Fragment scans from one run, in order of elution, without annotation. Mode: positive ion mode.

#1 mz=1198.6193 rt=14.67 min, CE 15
934.6625:43 1079.1267:54 1090.1469:48 1113.1210:64 1162.2605:71 1164.7496:53 1167.2976:89 1188.2772:44 1190.9633:100 1192.0592:47 1193.9767:57 1194.8896:45 1196.7009:48 1196.8613:48

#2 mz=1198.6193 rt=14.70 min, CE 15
872.7017:62 919.0193:43 932.9141:74 976.8545:43 1069.5291:42 1099.7526:40 1137.6902:100 1138.1031:47 1141.6521:52 1147.1206:52 1159.1993:50 1166.9476:88 1184.3929:59 1195.0558:51

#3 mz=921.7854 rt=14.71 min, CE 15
50.0798:41 61.0168:45 129.9087:34 273.8459:37 766.8660:44 832.2037:40 844.7894:44 852.6818:34 894.8245:35 895.1003:32 897.9399:35 909.0927:100 916.3926:74 918.8005:38

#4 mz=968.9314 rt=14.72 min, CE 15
356.1052:37 525.3200:46 617.8917:42 739.7155:37 823.3280:36 839.2743:65 840.2938:100 888.3835:42 900.1567:36 933.2053:51 951.0798:46 953.4045:40 965.7819:56 966.7971:37

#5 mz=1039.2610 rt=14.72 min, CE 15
782.8517:33 898.1450:42 905.8632:34 911.4686:31 955.1432:38 966.9224:59 989.7482:31 1017.0242:31 1026.0792:44 1027.6857:53 1032.2119:45 1032.9008:100 1035.3417:58 1036.3247:40

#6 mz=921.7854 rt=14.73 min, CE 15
415.2613:74 423.2929:44 495.4898:59 652.3502:47 792.8171:56 794.5936:56 812.5961:60 826.1487:82 831.5222:69 833.4644:55 839.7672:72 875.3073:68 894.9675:44 918.7354:100

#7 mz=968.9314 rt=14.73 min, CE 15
673.1502:63 715.1832:57 779.3871:54 793.1724:45 800.6922:72 827.9467:43 859.2145:50 859.6475:43 861.8418:64 909.1523:52 956.2131:43 965.4817:43 966.7189:85 968.9412:100

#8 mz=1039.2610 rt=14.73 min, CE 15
446.9080:47 550.3319:49 726.0354:63 757.6310:100 785.5891:45 923.3312:80 954.0840:83 981.5616:44 1021.5109:46 1023.3072:57 1023.6638:67 1025.7698:63 1032.5004:47 1037.7482:51

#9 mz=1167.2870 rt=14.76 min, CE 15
844.4867:65 1036.7393:66 1046.9622:87 1074.4514:69 1126.9647:61 1147.1440:97 1155.9298:100 1160.4830:66 1162.5239:63 1163.0497:84 1163.7174:91 1165.2491:93 1165.3646:78 1167.2797:68

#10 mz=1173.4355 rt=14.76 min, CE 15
760.4239:59 800.5419:51 990.9412:55 1058.5278:59 1135.4501:50 1144.1759:62 1156.6189:62 1158.2770:73 1160.5465:86 1166.5179:68 1168.2197:100 1168.2992:65 1169.0502:69 1171.1614:54

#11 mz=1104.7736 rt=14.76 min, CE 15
320.9237:100 827.6693:84 886.7947:74 887.3264:73 937.9998:84 971.0043:67 996.2908:56 1052.3146:73 1054.6277:78 1076.6796:44 1080.4846:95 1081.4147:46 1086.2570:94 1098.5276:64

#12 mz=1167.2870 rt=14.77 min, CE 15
936.0209:61 982.9773:45 1007.3867:100 1016.0415:56 1045.6747:46 1129.6459:54 1150.8242:74 1155.9105:56 1159.4518:54 1160.8821:68 1161.8713:94 1162.9883:91 1164.0067:63 1165.5238:50

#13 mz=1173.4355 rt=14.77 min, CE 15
891.1736:32 944.7204:37 1031.3569:32 1094.8364:53 1097.6221:57 1125.2075:28 1129.8600:36 1134.7673:28 1142.1611:69 1143.5400:100 1152.4750:52 1171.0839:68 1171.8590:29 1173.4502:52

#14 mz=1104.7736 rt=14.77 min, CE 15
581.7690:35 774.1069:56 840.7238:32 853.8746:33 903.0421:41 1036.6415:35 1054.2153:33 1077.8494:32 1087.7024:100 1092.9188:36 1096.8464:35 1098.5326:37 1100.0260:86 1101.4205:43

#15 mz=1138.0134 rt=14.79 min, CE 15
160.8060:100 975.9498:61 988.1614:48 1043.8121:66 1045.2429:67 1046.4543:55 1055.3973:57 1066.1497:59 1068.4777:50 1077.0574:75 1089.8158:47 1118.0612:55 1120.5631:50 1136.3271:61

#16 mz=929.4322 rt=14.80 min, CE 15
658.0818:51 686.8388:40 843.6223:42 846.7613:50 871.2063:60 892.8813:37 898.3261:43 902.0722:52 914.8976:50 917.3584:100 917.8640:56 919.9307:49 922.4869:60 926.2064:58

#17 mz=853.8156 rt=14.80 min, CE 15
372.0904:36 585.7700:44 649.1549:47 730.3054:100 757.6248:42 787.4219:30 796.9117:30 811.6075:46 817.0773:56 836.6854:38 840.5093:92 843.5463:39 851.0086:36 851.5505:63

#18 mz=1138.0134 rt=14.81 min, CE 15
638.9326:69 762.7955:69 863.1989:62 869.8306:56 878.3256:66 933.1919:88 996.9117:100 1028.1361:59 1071.1235:54 1083.8105:59 1114.5505:53 1120.8606:82 1133.6333:81 1135.4210:74

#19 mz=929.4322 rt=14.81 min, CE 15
169.1356:38 400.2460:34 741.2839:36 791.0427:60 799.8998:64 817.1456:31 825.6274:65 857.1808:36 884.4470:69 894.4718:100 917.1452:50 918.6484:73 920.2406:40 922.7337:47

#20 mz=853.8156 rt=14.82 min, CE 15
84.0811:64 221.0783:46 599.1808:44 641.3640:93 646.0740:66 692.3116:45 706.3295:44 780.8499:59 786.0338:44 791.7225:59 806.7751:56 819.7908:59 832.5666:76 849.7657:100

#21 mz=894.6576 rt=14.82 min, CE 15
129.1019:43 139.0211:42 175.0870:31 500.7821:50 710.9214:31 734.9910:54 741.1243:31 769.6864:31 794.9095:32 801.4324:36 855.6052:35 857.4641:38 872.7897:100 884.9515:49

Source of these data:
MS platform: Waters SYNAPT G2-S
